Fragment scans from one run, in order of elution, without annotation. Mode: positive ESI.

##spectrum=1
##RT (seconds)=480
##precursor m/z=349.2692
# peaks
123.080:1000 | 293.212:582 |
179.144:301 | 124.082:169 |
349.274:160 | 109.099:144 |
119.084:124 | 307.227:104 |
294.216:102 | 121.099:101

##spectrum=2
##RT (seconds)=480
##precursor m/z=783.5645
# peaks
403.281:1000 | 404.284:254 |
405.287:117 | 385.270:101 |
407.274:67 | 371.259:39 |
386.278:33 | 401.282:23 |
200.952:21

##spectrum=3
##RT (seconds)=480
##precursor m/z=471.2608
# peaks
385.273:1000 | 386.276:402 |
173.062:222 | 403.280:212 |
220.935:206 | 317.195:177 |
177.064:164 | 243.138:164 |
320.842:164 | 265.955:141

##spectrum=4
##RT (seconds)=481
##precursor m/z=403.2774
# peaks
385.270:1000 | 363.285:369 |
386.273:230 | 403.281:142 |
364.296:129 | 179.141:97 |
273.142:85 | 328.252:78 |
274.144:76 | 184.070:75

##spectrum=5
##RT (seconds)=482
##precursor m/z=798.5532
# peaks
184.074:1000 | 419.253:312 |
796.549:272 | 762.546:223 |
185.080:204 | 417.257:193 |
780.549:180 | 403.285:170 |
781.541:144 | 310.279:140

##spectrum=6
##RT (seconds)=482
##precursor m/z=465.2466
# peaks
447.237:1000 | 448.245:256 |
350.164:218 | 465.247:175 |
194.934:159 | 367.226:159 |
393.159:154 | 205.065:145 |
212.945:145 | 174.946:142

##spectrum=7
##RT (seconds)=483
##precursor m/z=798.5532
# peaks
184.072:1000 | 780.549:278 |
419.255:234 | 417.251:223 |
781.547:209 | 798.565:193 |
292.366:187 | 185.079:174 |
104.107:171 | 429.266:171

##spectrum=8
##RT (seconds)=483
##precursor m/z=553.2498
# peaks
553.256:1000 | 193.085:177 |
146.956:166 | 532.351:164 |
448.261:158 | 419.260:156 |
105.082:153 | 226.948:148 |
330.912:148 | 551.289:146

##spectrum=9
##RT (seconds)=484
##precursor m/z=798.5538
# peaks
184.073:1000 | 185.078:313 |
781.566:167 | 226.952:152 |
742.422:138 | 780.559:134 |
104.106:130 | 605.379:121 |
762.534:117 | 460.914:115

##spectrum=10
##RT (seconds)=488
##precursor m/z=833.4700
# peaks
833.482:1000 | 184.073:503 |
831.596:146 | 830.608:117 |
493.136:87 | 493.905:83 |
269.103:80 | 336.937:76 |
185.078:75 | 406.960:75

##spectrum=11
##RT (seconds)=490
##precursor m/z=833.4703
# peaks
184.073:1000 | 833.481:692 |
830.572:294 | 185.078:182 |
831.589:159 | 620.436:105 |
265.955:101 | 466.360:101 |
674.461:101 | 813.594:101

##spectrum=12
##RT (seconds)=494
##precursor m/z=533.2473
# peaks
515.243:1000 | 516.251:625 |
514.238:300 | 506.218:243 |
226.950:215 | 255.022:215 |
531.378:208 | 262.920:199 |
459.352:199 | 491.210:199

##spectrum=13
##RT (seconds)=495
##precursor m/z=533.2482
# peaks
533.255:1000 | 515.247:890 |
516.253:356 | 517.246:169 |
473.406:132 | 516.170:128 |
531.374:124 | 160.973:120 |
403.299:118 | 473.317:114

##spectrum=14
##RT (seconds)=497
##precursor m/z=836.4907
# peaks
429.297:1000 | 836.498:516 |
430.302:335 | 362.925:107 |
833.482:101 | 227.951:95 |
832.592:84 | 226.951:75 |
184.074:73 | 833.605:65

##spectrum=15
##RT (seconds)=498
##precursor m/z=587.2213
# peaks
587.228:1000 | 301.218:111 |
544.218:98 | 513.226:93 |
543.237:79 | 511.205:72 |
301.190:60 | 419.236:57 |
499.191:56 | 584.838:56

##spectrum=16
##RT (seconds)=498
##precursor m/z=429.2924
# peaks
411.286:1000 | 429.292:304 |
427.338:267 | 158.961:251 |
411.363:190 | 251.125:151 |
319.962:148 | 387.145:146 |
412.283:140 | 145.099:138

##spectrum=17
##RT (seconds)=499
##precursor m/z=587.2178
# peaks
587.224:1000 | 527.216:349 |
483.206:282 | 541.255:213 |
544.237:210 | 200.957:193 |
543.223:190 | 203.107:184 |
485.212:170 | 226.950:158

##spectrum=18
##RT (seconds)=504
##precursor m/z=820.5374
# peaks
761.465:1000 | 762.478:439 |
637.472:417 | 184.069:312 |
415.888:232 | 548.189:228 |
226.956:221 | 388.242:207 |
480.171:199 | 758.509:192

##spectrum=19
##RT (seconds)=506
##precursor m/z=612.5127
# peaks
612.516:1000 | 297.209:289 |
200.949:184 | 298.210:146 |
177.162:144 | 144.101:134 |
297.269:126 | 196.175:119 |
240.202:114 | 290.863:110

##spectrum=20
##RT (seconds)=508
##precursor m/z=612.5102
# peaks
297.210:1000 | 200.153:381 |
408.897:335 | 269.165:330 |
516.912:314 | 115.076:304 |
85.030:299 | 123.115:299 |
194.057:299 | 197.079:283

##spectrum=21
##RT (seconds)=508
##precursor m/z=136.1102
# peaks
121.088:1000 | 136.114:408 |
120.082:388 | 122.092:310 |
134.097:202 | 106.067:134 |
62.970:114 | 105.059:114 |
91.055:92 | 107.076:92

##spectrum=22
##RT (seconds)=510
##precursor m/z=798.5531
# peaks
184.074:1000 | 796.543:186 |
798.559:178 | 372.151:93 |
781.551:92 | 184.116:82 |
226.947:81 | 783.585:79 |
273.038:78 | 549.882:75

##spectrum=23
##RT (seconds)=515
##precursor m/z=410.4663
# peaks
410.470:1000 | 186.221:216 |
242.288:91 | 140.958:89 |
135.076:81 | 226.026:78 |
158.990:76 | 127.147:75 |
277.290:75 | 234.222:70

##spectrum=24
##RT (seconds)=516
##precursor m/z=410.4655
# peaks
410.470:1000 | 123.943:124 |
366.202:103 | 187.213:78 |
272.917:70 | 346.277:68 |
156.177:64 | 201.163:59 |
315.076:54 | 407.759:46

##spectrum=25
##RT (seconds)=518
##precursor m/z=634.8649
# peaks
226.951:1000 | 362.925:528 |
227.951:285 | 617.440:183 |
330.909:168 | 357.171:168 |
359.903:168 | 379.257:165 |
271.170:162 | 365.151:162

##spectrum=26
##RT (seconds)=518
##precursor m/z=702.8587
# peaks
226.952:1000 | 294.936:279 |
430.921:185 | 277.131:176 |
430.895:176 | 292.914:164 |
643.497:158 | 362.929:155 |
424.898:155 | 421.913:151

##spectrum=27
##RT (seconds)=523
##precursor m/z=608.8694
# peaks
336.926:1000 | 200.951:446 |
404.916:349 | 268.950:248 |
469.917:141 | 293.217:130 |
459.313:128 | 217.107:126 |
270.974:122 | 605.491:116

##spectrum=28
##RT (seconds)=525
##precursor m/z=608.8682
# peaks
200.950:1000 | 158.968:307 |
226.950:161 | 201.954:149 |
287.119:144 | 303.166:141 |
309.235:141 | 346.881:141 |
365.223:141 | 517.229:138

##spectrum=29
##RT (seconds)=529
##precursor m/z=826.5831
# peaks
184.073:1000 | 808.571:337 |
226.949:301 | 556.858:216 |
275.111:197 | 185.074:194 |
282.083:177 | 826.590:160 |
178.798:152 | 626.911:152

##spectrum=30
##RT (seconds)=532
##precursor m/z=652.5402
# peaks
652.545:1000 | 158.967:245 |
620.926:211 | 106.957:161 |
165.169:159 | 189.161:154 |
226.949:151 | 270.977:151 |
378.907:146 | 294.931:143

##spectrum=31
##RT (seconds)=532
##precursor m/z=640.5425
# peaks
640.551:1000 | 267.272:204 |
297.199:193 | 200.950:162 |
514.897:137 | 358.289:133 |
372.347:126 | 158.965:119 |
213.189:119 | 216.920:115

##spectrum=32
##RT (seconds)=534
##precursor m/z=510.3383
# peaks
508.275:1000 | 307.946:873 |
508.335:836 | 170.961:818 |
226.946:782 | 305.172:727 |
363.313:727 | 306.899:709 |
439.352:709 | 441.365:690

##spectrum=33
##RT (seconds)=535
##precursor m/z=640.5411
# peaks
640.548:1000 | 297.205:289 |
144.101:118 | 195.174:113 |
267.267:98 | 356.281:72 |
455.503:67 | 298.209:59 |
137.132:56 | 345.063:54

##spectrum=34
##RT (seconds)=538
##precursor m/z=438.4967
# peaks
438.503:1000 | 185.887:70 |
180.147:65 | 236.130:62 |
236.081:61 | 305.071:58 |
363.287:57 | 257.198:50 |
207.097:47 | 143.927:46

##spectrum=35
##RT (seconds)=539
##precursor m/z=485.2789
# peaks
417.297:1000 | 385.269:983 |
418.293:579 | 386.277:236 |
107.963:188 | 429.249:171 |
413.012:157 | 387.291:149 |
158.961:141 | 376.927:129

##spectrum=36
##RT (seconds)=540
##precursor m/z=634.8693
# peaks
226.950:1000 | 633.154:415 |
158.963:367 | 294.938:194 |
417.294:185 | 107.970:140 |
446.893:133 | 390.327:130 |
123.038:126 | 297.135:126

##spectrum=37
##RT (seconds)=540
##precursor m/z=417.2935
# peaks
385.271:1000 | 417.294:795 |
386.275:306 | 363.288:147 |
150.128:138 | 387.286:110 |
307.221:93 | 179.146:90 |
151.130:81 | 129.990:76

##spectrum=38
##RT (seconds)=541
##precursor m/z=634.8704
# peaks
226.950:1000 | 158.962:220 |
363.950:142 | 227.957:127 |
363.043:125 | 129.985:123 |
244.969:112 | 633.155:100 |
352.924:95 | 497.373:93

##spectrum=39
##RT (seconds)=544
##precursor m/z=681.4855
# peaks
540.474:1000 | 638.451:546 |
681.494:381 | 164.005:367 |
558.481:278 | 120.966:257 |
541.479:212 | 639.454:209 |
620.445:188 | 200.955:153

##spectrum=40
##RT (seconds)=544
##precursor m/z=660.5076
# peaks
518.491:1000 | 500.483:583 |
519.500:447 | 262.253:370 |
501.483:200 | 603.461:147 |
599.467:126 | 520.506:117 |
598.454:115 | 263.251:111

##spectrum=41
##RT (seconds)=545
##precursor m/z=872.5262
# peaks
804.546:1000 | 226.953:516 |
805.557:478 | 745.464:269 |
746.484:231 | 395.915:186 |
582.890:186 | 844.853:183 |
381.069:179 | 388.290:179

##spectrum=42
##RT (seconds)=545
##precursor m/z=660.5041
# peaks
518.494:1000 | 500.485:414 |
501.483:393 | 262.245:388 |
519.493:284 | 502.489:282 |
520.513:248 | 226.948:208 |
280.263:206 | 294.937:134

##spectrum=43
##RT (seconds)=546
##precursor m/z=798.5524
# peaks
184.072:1000 | 592.416:139 |
472.906:101 | 764.550:97 |
239.118:95 | 185.072:84 |
184.211:82 | 378.919:81 |
225.105:78 | 319.955:78

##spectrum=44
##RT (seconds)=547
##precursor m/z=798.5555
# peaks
184.074:1000 | 226.952:270 |
238.079:179 | 185.086:150 |
239.105:139 | 404.920:137 |
265.958:133 | 175.954:131 |
443.932:129 | 388.854:127

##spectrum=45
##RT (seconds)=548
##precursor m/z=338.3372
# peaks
95.086:1000 | 111.080:501 |
135.116:472 | 100.075:465 |
114.092:458 | 338.336:392 |
97.102:385 | 93.071:365 |
156.136:365 | 109.103:362

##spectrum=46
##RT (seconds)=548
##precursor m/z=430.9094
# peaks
158.965:1000 | 226.953:208 |
362.237:176 | 109.102:157 |
137.133:154 | 159.125:126 |
184.079:116 | 235.000:113 |
249.001:113 | 345.278:94

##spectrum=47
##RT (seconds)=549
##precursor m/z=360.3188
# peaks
158.966:1000 | 226.952:1000 |
123.080:562 | 219.206:562 |
259.193:514 | 123.118:505 |
171.993:467 | 271.157:438 |
90.975:428 | 275.203:419

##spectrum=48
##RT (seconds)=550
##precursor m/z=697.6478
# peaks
360.326:1000 | 361.325:368 |
159.025:106 | 408.906:104 |
226.957:101 | 269.208:94 |
288.912:94 | 200.953:90 |
645.848:86 | 428.854:73

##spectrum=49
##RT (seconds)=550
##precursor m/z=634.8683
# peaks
226.951:1000 | 158.962:274 |
196.179:116 | 267.118:111 |
493.352:101 | 427.191:96 |
172.199:93 | 496.451:93 |
193.097:91 | 298.245:89

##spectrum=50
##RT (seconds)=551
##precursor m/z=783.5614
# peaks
393.296:1000 | 413.263:420 |
184.074:245 | 394.301:226 |
414.269:132 | 185.074:106 |
395.302:89 | 378.911:82 |
226.953:59 | 270.984:58

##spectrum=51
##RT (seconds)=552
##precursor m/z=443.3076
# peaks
411.288:1000 | 443.314:515 |
412.289:267 | 413.297:117 |
179.149:91 | 399.225:79 |
351.209:75 | 387.271:75 |
409.087:73 | 123.074:72

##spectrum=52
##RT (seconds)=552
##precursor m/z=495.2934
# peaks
226.949:1000 | 158.964:953 |
464.253:642 | 394.293:623 |
216.940:566 | 157.088:519 |
281.215:472 | 272.910:425 |
491.766:406 | 220.930:377

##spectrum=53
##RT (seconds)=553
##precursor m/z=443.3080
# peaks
443.310:1000 | 411.289:811 |
412.280:528 | 252.199:177 |
390.312:168 | 441.504:168 |
205.166:156 | 299.187:156 |
173.083:133 | 172.006:130

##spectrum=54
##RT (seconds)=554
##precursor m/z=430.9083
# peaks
158.963:1000 | 226.951:356 |
184.071:188 | 160.973:141 |
372.232:141 | 273.167:136 |
312.295:136 | 393.289:123 |
245.188:118 | 182.903:113

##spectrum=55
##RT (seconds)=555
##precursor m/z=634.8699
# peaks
226.951:1000 | 362.931:281 |
158.962:217 | 140.092:164 |
294.937:159 | 176.147:141 |
430.914:139 | 333.237:135 |
337.252:130 | 230.932:116

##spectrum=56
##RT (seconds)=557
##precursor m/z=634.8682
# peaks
226.950:1000 | 158.961:183 |
362.929:164 | 107.965:140 |
137.133:125 | 162.132:121 |
288.929:121 | 277.180:113 |
351.137:110 | 305.189:108

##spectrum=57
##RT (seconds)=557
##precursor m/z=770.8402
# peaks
226.950:1000 | 430.908:429 |
362.926:393 | 294.935:226 |
498.920:211 | 431.918:140 |
184.070:136 | 447.890:134 |
393.301:121 | 472.911:115

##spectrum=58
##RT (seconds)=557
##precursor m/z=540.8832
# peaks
200.951:1000 | 158.961:189 |
226.876:166 | 181.083:163 |
226.949:163 | 255.149:154 |
198.967:151 | 477.279:139 |
426.265:133 | 129.988:130

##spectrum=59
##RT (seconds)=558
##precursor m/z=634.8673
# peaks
226.951:1000 | 158.965:553 |
633.354:207 | 263.129:177 |
633.135:158 | 393.313:155 |
219.037:146 | 143.085:144 |
264.137:122 | 294.942:122

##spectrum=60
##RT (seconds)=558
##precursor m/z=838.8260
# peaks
226.947:1000 | 430.913:913 |
362.927:612 | 566.877:489 |
498.910:204 | 336.948:197 |
431.914:194 | 430.957:184 |
838.830:175 | 364.926:162

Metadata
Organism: Acropora yongei
Acquired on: maXis
This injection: method: C18 UPLC, positive ESI, maXis Q-TOF; extract: 70% methanol; material: coral tissue extract
Dataset: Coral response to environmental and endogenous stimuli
